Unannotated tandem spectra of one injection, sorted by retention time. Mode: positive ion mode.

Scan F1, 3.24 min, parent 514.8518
514.844(999); 193.141(973); 302.197(441); 345.249(266); 206.150(189); 368.362(185); 202.111(175); 284.188(144); 280.112(104); 312.293(104); 303.208(93); 512.382(91); 123.120(89); 226.048(87); 324.223(81); 339.039(81); 385.270(81); 398.181(81)

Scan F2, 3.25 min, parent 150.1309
150.128(999); 135.105(746); 120.081(95); 134.097(90); 136.109(57)

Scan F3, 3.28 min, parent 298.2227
159.075(999); 185.086(856); 296.210(839); 287.093(553)

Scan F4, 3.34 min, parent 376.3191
311.293(999); 368.351(903); 312.298(319); 302.196(267); 369.355(247); 376.316(155); 326.767(91); 202.107(83); 370.354(64); 328.321(56); 184.144(52); 341.234(50); 291.078(47); 326.263(46); 220.183(45); 350.102(45); 299.909(43); 241.140(42)

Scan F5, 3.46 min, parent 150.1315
150.129(999); 135.105(452); 136.106(56); 134.096(55); 120.081(31); 122.096(23)

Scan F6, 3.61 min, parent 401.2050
311.294(999); 212.977(747); 266.985(686); 194.965(578); 248.974(397); 399.300(361); 363.163(301); 314.839(277); 176.955(253); 256.122(253); 284.995(193); 386.982(169); 214.972(156)

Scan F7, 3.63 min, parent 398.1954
248.976(999); 284.992(937); 176.951(531); 288.983(531); 194.962(520); 353.126(416); 387.972(343); 386.956(333); 212.975(270); 339.207(270)

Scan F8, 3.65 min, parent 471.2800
368.354(999); 468.441(507); 311.298(485); 369.357(315); 469.443(203); 312.305(129); 328.323(113); 370.364(101); 329.325(42); 313.301(34)

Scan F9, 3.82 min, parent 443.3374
443.332(999); 440.397(128); 301.224(107); 385.170(60); 441.290(51)

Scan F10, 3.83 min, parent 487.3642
485.359(999); 401.207(814); 361.173(722); 449.144(500)

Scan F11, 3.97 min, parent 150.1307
150.129(999); 135.105(410); 134.097(104); 136.107(40); 137.111(17)

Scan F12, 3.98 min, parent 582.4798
368.353(999); 311.298(501); 369.356(295); 582.475(190); 312.299(128); 394.366(87); 123.119(47)

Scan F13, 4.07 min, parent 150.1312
150.129(999); 135.105(628); 134.097(128); 136.109(70); 120.083(40)

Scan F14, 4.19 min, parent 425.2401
422.260(999); 329.186(452); 361.264(452); 423.266(358); 383.252(284)

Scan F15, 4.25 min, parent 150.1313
150.129(999); 135.105(589); 134.097(125); 136.108(52); 120.082(46)

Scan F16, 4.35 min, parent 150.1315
150.128(999); 135.105(471); 134.097(93); 136.108(66); 120.081(36)

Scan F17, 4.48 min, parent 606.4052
603.422(999); 602.369(546); 604.415(490); 246.151(276); 304.352(257); 582.604(239); 543.328(202)

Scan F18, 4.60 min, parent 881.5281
519.264(999); 520.264(328); 496.295(143); 497.274(81); 363.179(66); 537.273(66); 521.277(56); 405.308(55); 810.481(50); 385.252(43); 409.237(38); 498.312(34)

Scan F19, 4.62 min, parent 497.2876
497.284(999); 441.217(186); 442.224(55); 385.154(22); 495.336(11); 493.196(9); 459.212(9); 413.767(8); 443.225(7); 494.295(7)

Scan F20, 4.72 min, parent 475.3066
363.172(999); 307.112(817); 251.049(807); 308.109(250); 364.178(241); 252.050(82); 420.231(51); 472.462(49); 419.239(41); 325.122(38); 365.182(34)

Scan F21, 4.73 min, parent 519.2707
481.249(999); 307.111(112); 363.173(107); 425.180(82); 251.049(74); 499.259(72); 482.255(66); 516.329(48); 403.190(48); 433.113(39); 494.187(39); 516.786(35)

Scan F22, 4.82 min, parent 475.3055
363.172(999); 251.050(930); 307.113(879); 364.175(230); 308.115(203); 252.051(127); 365.176(78); 473.364(78); 419.231(73)

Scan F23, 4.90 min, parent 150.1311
150.129(999); 135.105(428); 134.099(66); 136.107(37); 120.081(18)

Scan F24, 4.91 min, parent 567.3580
567.354(999); 565.428(293); 402.134(269); 277.180(250); 327.156(211); 329.163(135); 278.189(88); 266.152(74); 348.886(54); 279.202(53); 526.404(48); 403.132(44); 267.144(40); 313.113(38); 330.180(36)

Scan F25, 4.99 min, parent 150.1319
150.129(999); 135.105(366); 134.096(78); 120.081(42); 136.109(40)

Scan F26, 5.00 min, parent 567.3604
525.307(999); 277.175(706); 565.405(420); 327.150(398); 526.307(373); 482.371(206); 564.383(203); 504.375(195); 328.163(186); 481.284(155); 506.374(124); 279.204(121); 226.961(119); 275.121(116); 311.307(110); 393.236(96); 392.245(87); 505.355(87)

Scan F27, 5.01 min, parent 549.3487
489.320(999); 225.081(661); 490.314(477); 437.226(395); 491.325(370); 377.195(250); 439.214(240); 207.071(218); 180.066(199); 438.223(190); 547.347(187); 179.069(168); 546.376(168); 378.190(152); 379.207(152); 434.246(149); 448.285(149); 161.063(145)

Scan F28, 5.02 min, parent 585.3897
401.201(999); 564.527(444); 343.157(435); 519.258(426); 583.486(379); 402.177(361); 502.666(352); 583.325(352); 583.867(296); 526.325(287); 219.175(231)

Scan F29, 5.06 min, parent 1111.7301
567.348(999); 568.349(309); 565.418(151); 569.355(109)

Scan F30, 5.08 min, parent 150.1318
150.129(999); 135.105(519); 134.096(113); 136.107(53); 120.082(27)

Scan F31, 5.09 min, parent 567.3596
363.267(999); 277.181(489); 565.422(385); 364.273(288); 307.208(213); 327.160(166); 279.194(145); 513.383(122); 157.102(113); 328.165(101); 564.362(97); 563.352(95); 278.181(94); 308.211(94); 219.178(82); 251.154(82); 329.186(78); 326.147(68)

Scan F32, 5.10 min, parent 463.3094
351.184(999); 461.378(416); 352.182(377); 353.195(210); 407.229(159); 408.221(159); 460.318(155); 419.276(143)

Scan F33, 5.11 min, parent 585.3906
583.363(999); 219.174(74); 401.197(59); 415.183(34); 417.198(34); 519.258(33)

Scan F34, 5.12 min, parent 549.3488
549.347(999); 546.369(466); 489.322(245); 437.220(217); 547.357(193); 150.133(161); 376.197(154); 490.321(147); 505.114(133); 313.308(123); 507.404(119); 479.343(105); 298.349(95)

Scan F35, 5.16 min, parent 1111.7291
567.348(999); 568.354(319); 569.350(174); 565.427(120); 597.286(56); 596.306(39); 377.179(33); 570.339(31)

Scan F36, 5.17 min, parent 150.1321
150.130(999); 135.106(394); 134.097(102); 136.111(87); 120.080(20)

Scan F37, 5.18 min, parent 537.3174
535.390(999); 497.276(890); 318.814(618); 534.357(618); 498.296(581); 381.800(490); 535.222(472)

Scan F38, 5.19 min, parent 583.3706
583.365(999); 415.178(29); 401.196(24); 581.336(13); 343.159(10); 277.183(9); 402.201(8); 417.182(6); 519.262(5); 416.178(5)

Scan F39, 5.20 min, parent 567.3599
567.352(999); 150.129(209); 565.404(96); 564.360(70); 563.362(56); 277.181(53); 504.332(46); 327.159(45); 391.214(32); 279.197(29); 505.356(28); 197.083(26); 278.185(24); 328.166(22); 260.168(20); 151.068(17); 179.068(15); 151.132(14)

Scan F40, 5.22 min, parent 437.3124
312.175(999); 437.309(948); 419.294(227); 435.300(227); 313.180(75); 420.287(70); 421.305(59); 397.312(41)

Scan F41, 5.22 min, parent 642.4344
642.430(999); 477.321(582); 586.407(470); 478.321(302); 640.414(263); 639.402(211); 150.129(185); 474.275(181); 584.395(178); 532.290(147); 280.155(145); 262.149(117); 587.403(115); 497.274(112); 585.376(88); 581.418(79); 309.198(78); 601.414(76)

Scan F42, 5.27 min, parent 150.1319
150.129(999); 135.105(491); 134.096(126); 136.108(58)

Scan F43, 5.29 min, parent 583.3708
401.201(999); 497.278(807); 441.215(401); 498.279(225); 581.473(187); 402.199(162); 343.163(116); 397.210(108); 417.204(108); 277.192(92); 499.285(78); 554.441(76); 233.017(68); 415.178(66); 580.475(64); 403.210(50)

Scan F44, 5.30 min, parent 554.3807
554.375(999); 551.341(77); 551.631(77); 391.281(53); 552.338(32); 550.627(25); 495.296(20); 515.352(19); 311.286(17); 538.515(16); 313.182(13); 500.442(13); 552.605(13); 392.278(13); 496.294(13); 511.373(13); 391.728(12); 150.135(12)

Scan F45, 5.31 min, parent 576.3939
576.387(999); 573.414(362); 537.309(171); 517.344(166); 574.407(162); 300.146(136); 318.153(107); 165.092(98); 205.136(93); 538.311(90); 211.097(86); 532.306(79); 457.308(78); 150.133(74); 518.362(72); 405.223(69); 465.259(64); 193.089(60)

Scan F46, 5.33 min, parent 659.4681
598.406(999); 292.159(750); 486.284(573); 546.306(363); 538.390(298); 599.409(285); 426.262(277); 310.163(269); 274.145(260); 246.150(238); 374.158(175); 487.290(175); 293.156(154); 256.137(145); 247.142(124); 547.304(123); 265.152(121); 228.147(101)

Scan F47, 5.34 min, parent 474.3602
361.194(999); 305.133(425); 474.356(300); 365.194(216); 472.337(179); 249.073(145); 471.383(140); 417.278(123); 306.134(112); 362.220(112); 472.482(109); 219.143(87); 172.010(82); 436.267(66); 301.140(58); 229.102(56); 307.128(54); 453.368(54)

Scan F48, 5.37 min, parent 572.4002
460.266(999); 512.370(959); 400.246(865); 248.129(632); 266.141(395); 461.275(378); 513.371(334); 202.125(332); 348.144(228); 220.133(210); 569.289(176); 317.174(172); 401.254(165); 288.123(141); 267.147(122); 391.280(105); 514.372(79); 462.274(74)

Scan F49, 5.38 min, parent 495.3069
272.198(999); 492.334(577); 493.345(565); 263.209(285); 313.182(262); 470.355(244); 434.082(238); 452.307(220); 491.377(190); 273.209(155)

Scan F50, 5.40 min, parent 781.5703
778.570(999); 777.567(502); 445.325(466); 779.574(281); 446.326(107); 413.269(84); 254.197(51); 411.314(47); 585.399(44); 212.119(41); 441.368(40); 481.255(37); 762.652(37)

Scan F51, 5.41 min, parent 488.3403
486.358(999); 445.329(719); 374.228(221); 446.330(211); 375.234(63); 485.383(45); 262.107(45); 447.325(43)

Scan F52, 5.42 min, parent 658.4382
599.440(999); 547.336(510); 465.344(432); 658.433(412); 443.322(391); 333.142(388); 353.205(341); 269.151(321); 578.459(310); 463.297(277); 357.248(257); 600.448(253); 334.131(240); 212.123(236); 577.457(233); 486.284(230); 306.201(216); 335.222(213)

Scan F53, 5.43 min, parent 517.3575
517.350(999); 515.343(717); 481.286(268); 347.173(230); 475.305(148); 514.517(142); 361.145(118); 499.336(118); 158.139(112); 329.183(112); 387.212(112); 305.134(107); 498.400(99); 443.283(96); 156.143(93); 446.336(85); 514.390(85); 473.304(82)

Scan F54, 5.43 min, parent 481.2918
481.285(999); 479.366(356); 439.304(63); 195.142(60); 295.184(41); 255.163(35); 440.309(32); 437.294(28); 415.282(26); 441.305(24); 420.285(18)

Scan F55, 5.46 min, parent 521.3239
481.284(999); 482.283(367); 519.278(294); 519.349(270); 216.141(180); 518.350(160); 517.336(75); 347.168(73); 483.305(65); 477.328(63); 451.347(61); 405.346(59); 461.331(57); 479.356(49)

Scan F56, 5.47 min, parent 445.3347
445.330(999); 443.438(214); 442.434(185); 389.298(148); 443.330(129); 277.153(114); 407.338(69); 344.242(52)

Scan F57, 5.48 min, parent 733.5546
733.546(999); 150.129(101); 730.507(41); 461.323(35); 462.318(34); 122.097(30); 293.147(29); 164.142(29); 731.552(24); 385.250(23); 500.328(20)

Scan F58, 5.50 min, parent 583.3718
583.365(999); 385.243(902); 150.129(455); 386.238(448); 401.196(386); 581.351(386); 405.175(262); 580.377(262); 329.175(234); 497.262(186); 387.252(172)

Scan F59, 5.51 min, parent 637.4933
313.183(999); 397.275(901); 150.128(775); 637.485(604); 314.181(194); 398.276(183); 151.133(113); 347.295(79); 399.277(70); 212.118(62); 634.424(59); 635.383(54); 315.181(47); 635.577(43); 569.398(37); 634.933(35); 522.310(34); 570.802(34)

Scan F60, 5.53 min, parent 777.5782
774.513(999); 775.509(764); 714.493(541); 150.128(434); 295.125(314); 715.496(299); 249.110(248); 602.360(209); 151.134(169); 662.392(160); 260.176(158); 654.481(149); 316.157(142); 603.378(142); 718.462(139); 542.340(132); 430.220(126); 546.315(126)

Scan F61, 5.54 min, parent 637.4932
313.184(999); 397.278(967); 637.489(610); 398.282(260); 314.186(181); 150.130(155); 263.203(101); 399.281(92); 347.297(37); 316.176(35); 634.458(35); 264.194(34); 396.255(31)

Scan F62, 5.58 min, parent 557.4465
557.443(999); 555.440(168); 554.551(124); 283.269(93); 311.291(79); 457.291(77); 301.219(72); 554.368(72); 517.332(62); 554.876(60); 487.442(58); 150.130(54); 401.218(52)

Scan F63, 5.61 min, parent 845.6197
279.091(999); 785.587(542); 733.492(445); 449.214(344); 673.466(330); 561.341(326); 297.102(324); 843.643(287); 786.604(273); 674.484(257); 734.488(257); 842.652(206); 280.081(190); 562.349(184); 189.093(168); 731.507(166); 261.075(123); 305.176(121)

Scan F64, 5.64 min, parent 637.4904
313.185(999); 397.279(653); 637.491(531); 398.278(162); 314.188(139); 399.273(123); 150.130(76); 347.288(74); 329.176(72); 263.201(48); 441.216(40); 569.390(39); 593.370(39); 452.335(37); 523.334(37); 538.296(36); 635.448(31)

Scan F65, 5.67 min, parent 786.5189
786.517(999); 726.489(409); 554.345(287); 346.167(266); 727.526(215); 300.163(209); 614.371(206); 254.158(186); 666.459(136); 318.187(114); 531.294(101); 674.389(88); 272.171(87); 347.174(87); 728.520(84); 365.184(82); 227.147(81); 442.217(81)

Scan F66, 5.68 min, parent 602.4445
602.440(999); 493.279(292); 545.383(243); 490.311(221); 600.431(165); 150.128(137); 225.076(130); 491.323(117); 433.262(102); 161.063(98); 321.124(78); 207.067(76); 546.376(76); 488.315(74); 489.315(74); 378.180(70); 381.161(69); 197.083(67)

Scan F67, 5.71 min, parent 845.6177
845.614(999); 279.092(399); 785.604(376); 673.470(249); 297.102(236); 733.487(192); 734.496(177); 842.648(174); 561.351(158); 150.130(144); 843.655(137); 674.474(136); 786.606(134); 261.098(104); 787.609(93); 207.095(89); 179.105(86); 731.528(84)

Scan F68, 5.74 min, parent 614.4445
614.438(999); 502.313(381); 390.193(128); 503.312(115); 372.174(31); 391.194(27); 446.244(21); 558.361(20); 611.430(17); 150.131(17); 612.404(17)

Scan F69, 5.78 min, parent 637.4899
635.452(999); 509.311(168); 397.275(77); 313.191(71); 363.257(52); 568.380(52); 509.208(46); 283.272(44); 314.195(43); 567.370(42); 633.424(39); 326.266(38); 383.175(38); 596.387(34); 510.315(30)

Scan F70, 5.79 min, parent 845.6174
845.612(999); 561.342(326); 785.589(293); 279.089(248); 673.471(244); 733.488(205); 730.518(125); 786.594(124); 734.492(114); 787.588(93); 297.097(90); 843.646(90); 674.465(86); 842.656(80); 233.086(65); 150.127(64); 562.357(56); 449.217(55)

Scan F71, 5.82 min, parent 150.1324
150.130(999); 135.106(446); 134.097(75); 136.108(66); 120.082(19)

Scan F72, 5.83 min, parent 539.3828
313.182(999); 299.170(743); 539.381(687); 314.183(266); 300.171(148); 263.210(138); 537.354(118); 301.163(93); 315.185(63); 249.185(43); 312.179(33)

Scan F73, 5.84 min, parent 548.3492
244.172(999); 245.176(200); 313.182(104); 546.395(66); 162.123(46); 341.119(42); 150.132(35); 482.321(31)

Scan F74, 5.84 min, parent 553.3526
497.276(999); 551.625(493); 311.167(434); 551.395(353); 550.625(298); 550.329(259); 498.287(230); 441.228(191); 515.301(166); 313.190(157); 492.583(140); 513.261(140); 549.315(136); 244.173(106); 442.208(106)

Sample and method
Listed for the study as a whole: unidentified soil organisms, unidentified plant colonizing microorganisms
Instrument: micrOTOF-Q II
Preparation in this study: Swabs soaked in ethyl acetate used to sample plant surfaces and soil; extracts analysed by LC-MS on a micrOTOF-Q II.
Study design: A tomato plant grown in a garden was swabbed with ethyl acetate soaked swabs at stems, branches, leaves and surrounding soil.
Extract: ethyl acetate
Material: leaf swab
Study: Tomato Plant 3D Swabs with controls
